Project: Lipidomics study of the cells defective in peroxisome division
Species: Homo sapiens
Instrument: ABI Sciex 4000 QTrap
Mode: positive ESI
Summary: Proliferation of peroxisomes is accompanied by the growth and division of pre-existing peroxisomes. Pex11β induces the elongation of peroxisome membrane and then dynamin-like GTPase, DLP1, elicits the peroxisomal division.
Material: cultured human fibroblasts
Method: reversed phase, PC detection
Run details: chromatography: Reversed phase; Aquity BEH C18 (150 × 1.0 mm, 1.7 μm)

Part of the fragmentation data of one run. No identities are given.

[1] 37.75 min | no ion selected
BIG PEAKS (above 25% of base peak): 1025.8 719.8 732.0 746.0 756.3 757.2 782.9 806.4 806.9 807.6 808.1 832.8 833.8 858.9 691.2 718.4 718.9 730.2 730.9 731.1 731.4 733.3 744.3 745.2 745.5 746.7 756.6 757.0

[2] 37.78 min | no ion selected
BIG PEAKS (above 25% of base peak): 806.9 732.0 745.2 807.2 719.0 732.2 736.9 746.9 757.1 783.5 784.6 811.4 832.5
MID-SIZE PEAKS (5-25%): 636.4 638.0 690.6 707.0 708.5 718.7 720.0 720.9 730.0 731.1 731.5 732.6 745.0 746.0 746.2

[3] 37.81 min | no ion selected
BIG PEAKS (above 25% of base peak): 834.0 832.7 730.6 756.8 806.8 833.1 718.9 731.2 731.6 745.0 755.9 757.0 757.9 782.8 783.1 794.1 807.4 808.1 808.3 809.2 832.3 835.0
MID-SIZE PEAKS (5-25%): 718.8 719.7 719.9 730.8 732.0 734.0

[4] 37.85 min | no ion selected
BIG PEAKS (above 25% of base peak): 807.8 806.8 744.9 758.9 807.0 808.1 744.7 783.0 808.7 809.3 828.7 834.3
MID-SIZE PEAKS (5-25%): 637.7 718.7 719.1 719.5 720.5 730.1 731.0 733.0 744.2 745.4 756.3 757.0 757.4 757.6 766.0 771.0

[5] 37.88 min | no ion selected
BIG PEAKS (above 25% of base peak): 807.2 808.1 833.0 581.2 730.4 744.8 757.0 782.6 782.8 783.1 806.3 806.5 806.7 807.5 679.0 706.7 715.8 718.9 720.0 721.0 730.8 731.0 744.3 745.6 757.5 758.1 767.0 771.2

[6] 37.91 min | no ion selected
BIG PEAKS (above 25% of base peak): 731.0 806.8 807.1 731.5 732.0 744.6 806.7 807.3 808.0 832.8 833.0 834.2 691.1 704.7 705.2 715.1 719.9 730.8 733.2 743.7 745.0 745.7 756.8 771.2 771.7 783.6 821.9 826.5

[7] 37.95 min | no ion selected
BIG PEAKS (above 25% of base peak): 808.2 731.8 730.7 731.2 744.5 747.0 770.6 806.3 807.0 807.7
MID-SIZE PEAKS (5-25%): 706.8 719.2 720.7 730.9 745.0 755.9 756.5 757.0 757.5 761.2 763.9 765.9 771.9 783.0 783.2 789.3 791.6 794.6

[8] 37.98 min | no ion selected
BIG PEAKS (above 25% of base peak): 807.0 807.3 832.9 757.0 806.5 807.9 833.2 833.9 637.2 662.0 720.6 730.3 731.6 744.5 744.9 746.3 756.0 756.5 756.7 757.5 757.8 758.2 764.6 764.9 765.2 769.0 771.8 783.3

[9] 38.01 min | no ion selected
BIG PEAKS (above 25% of base peak): 807.9 807.6 745.1 756.7 757.0 807.1 807.3 808.4 808.8 809.4 833.0
MID-SIZE PEAKS (5-25%): 706.9 718.8 730.6 731.0 731.4 731.8 756.0 757.2 757.5 766.4 771.4 772.1 782.5 782.8 784.0 795.4 809.0

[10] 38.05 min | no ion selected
BIG PEAKS (above 25% of base peak): 809.0 808.1 708.1 732.2 766.7 770.9 808.8 833.3 834.7
MID-SIZE PEAKS (5-25%): 598.3 720.8 731.1 744.9 746.9 756.6 758.1 771.3 772.1 782.1 782.8 783.0 791.9 795.1 806.4 807.3 807.8 808.6 810.5

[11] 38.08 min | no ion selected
BIG PEAKS (above 25% of base peak): 808.1 745.3 771.8 783.2 807.5 833.1 649.4 706.8 707.9 718.9 745.5 745.8 746.2 756.6 757.1 757.5 782.2 793.5 793.9 806.0 806.6 806.8 807.8 809.1 809.8 811.1 832.9 833.3

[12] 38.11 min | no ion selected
BIG PEAKS (above 25% of base peak): 833.7 835.0
MID-SIZE PEAKS (5-25%): 704.1 718.9 720.0 723.1 731.2 732.7 746.3 757.0 757.9 758.2 765.1 765.3 766.8 770.7 783.2 783.7 795.0 806.3 806.9 807.9 808.4 809.2 809.8 819.1 821.0 821.5

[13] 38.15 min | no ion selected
BIG PEAKS (above 25% of base peak): 808.0 783.0 744.5 783.2 785.3 832.7
MID-SIZE PEAKS (5-25%): 662.8 708.8 718.9 721.1 732.5 733.0 745.9 746.1 770.3 771.0 777.2 782.3 794.4 806.3 806.8 808.4 808.7 810.2 821.6 832.7 833.2 834.2

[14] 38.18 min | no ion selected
BIG PEAKS (above 25% of base peak): 808.6 809.0 833.0 707.2 716.3 730.7 731.0 732.3 744.9 756.9 757.3 769.9 770.4 770.8 782.7 784.1 791.8 793.0 799.7 807.9 809.8 810.1 810.9 818.0 821.0 832.7 833.3 833.8

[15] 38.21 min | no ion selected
BIG PEAKS (above 25% of base peak): 679.0 716.1 717.5 732.0 733.0 757.1 764.7 771.0 771.3 783.9 793.2 797.0 808.1 808.3 809.3 810.0

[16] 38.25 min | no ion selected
BIG PEAKS (above 25% of base peak): 808.9 809.1 832.5 719.6 782.7 806.8 807.2 853.8 686.0 744.9 780.3 783.2 791.6 807.8 820.7 832.3 833.4 885.0 1009.7

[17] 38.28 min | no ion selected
BIG PEAKS (above 25% of base peak): 704.3 745.8 744.5 771.5 821.9 651.0 706.8 707.6 707.8 716.9 719.0 730.8 745.0 757.9 759.1 759.5 770.7 783.8 791.5 792.9 795.0 796.1 805.5 809.2 809.9 821.2 833.4 865.0

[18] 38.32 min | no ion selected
BIG PEAKS (above 25% of base peak): 782.9 795.9 808.4 809.4 835.6 860.7 703.9 704.2 728.7 756.9 757.1 779.9 783.6 792.5 793.0 805.3 808.6 808.9 837.0

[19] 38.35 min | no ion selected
BIG PEAKS (above 25% of base peak): 809.0 704.7 732.5 732.9 733.8 734.0 735.0 744.8 746.1 757.9 771.9 776.3 783.1 783.3 793.1 797.1 806.7 807.2 818.3

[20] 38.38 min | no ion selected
BIG PEAKS (above 25% of base peak): 744.8 460.9 571.5 705.0 707.0 717.7 731.3 732.8 733.7 783.8 794.1 794.7 794.9 796.9 808.5 809.2 809.7 810.0 815.2 820.9

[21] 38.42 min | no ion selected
BIG PEAKS (above 25% of base peak): 809.2 805.9 809.9 703.4 717.4 782.7 783.6 784.2 794.0 794.9 795.6 807.0 809.8 828.8 834.3 884.5

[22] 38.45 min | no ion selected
BIG PEAKS (above 25% of base peak): 704.9 768.9 679.0 718.4 776.9 777.2 778.0 780.7 782.9 783.6 784.2 792.9 793.5 795.3 806.3 810.0 810.3 827.2 834.9

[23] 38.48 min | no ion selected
BIG PEAKS (above 25% of base peak): 885.1 703.8 733.3 750.8 751.8 756.8 757.2 757.4 770.9 777.1 790.7 794.2 795.2 809.0 809.2 811.0

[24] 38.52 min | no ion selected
BIG PEAKS (above 25% of base peak): 719.0 733.0 745.0 834.8 610.5 679.0 704.1 705.3 720.1 720.4 732.6 733.5 757.1 764.9 766.3 772.1 783.2 784.5 784.9 793.3 804.3 808.9 809.8 810.2 811.9 821.0 834.0 847.0

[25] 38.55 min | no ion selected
BIG PEAKS (above 25% of base peak): 733.0 809.7 680.4 703.9 704.3 707.2 719.8 766.8 767.8 770.7 793.4 794.9 806.2 808.5 808.8 809.5 884.7 886.0 965.7

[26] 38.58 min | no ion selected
BIG PEAKS (above 25% of base peak): 809.0 718.0 784.0 809.2 676.3 704.2 706.6 719.2 732.8 733.8 734.0 734.2 750.6 770.4 771.1 771.9 775.6 777.2 778.3 784.4 792.1 794.0 794.8 834.3 835.0 835.2 926.7

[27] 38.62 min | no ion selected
BIG PEAKS (above 25% of base peak): 732.9 706.9 770.7 691.4 707.2 716.2 733.6 744.4 744.9 752.2 753.7 773.7 777.1 782.6 783.6 784.1 794.0 805.4 809.2 833.7 849.0 884.9 885.6

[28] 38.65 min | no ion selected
BIG PEAKS (above 25% of base peak): 733.1 708.4 732.7 706.6 706.9 707.1 708.0 719.4 730.4 732.5 734.0 770.4 793.0 810.4
MID-SIZE PEAKS (5-25%): 709.1 733.3 735.0 735.6 743.1 759.9 766.9 767.6 771.5 782.3 783.5 784.0 792.4 793.4

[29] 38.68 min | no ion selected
BIG PEAKS (above 25% of base peak): 707.0 707.8 719.5 732.5 744.6 717.9 719.1 732.8 733.1 733.3 745.2 766.7 766.9 767.2 783.7 805.6
MID-SIZE PEAKS (5-25%): 422.9 468.9 692.2 703.8 705.0 706.8 708.2 716.7 722.5 735.2 744.8 746.0

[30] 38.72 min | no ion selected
BIG PEAKS (above 25% of base peak): 706.6 732.9 707.2 733.1 767.3 810.0 706.1 707.0 707.6 733.3 734.1 744.8 745.9 759.0 760.9
MID-SIZE PEAKS (5-25%): 572.7 677.0 706.4 707.9 708.4 708.8 709.1 718.8 732.0 732.5 735.4 745.4 756.4
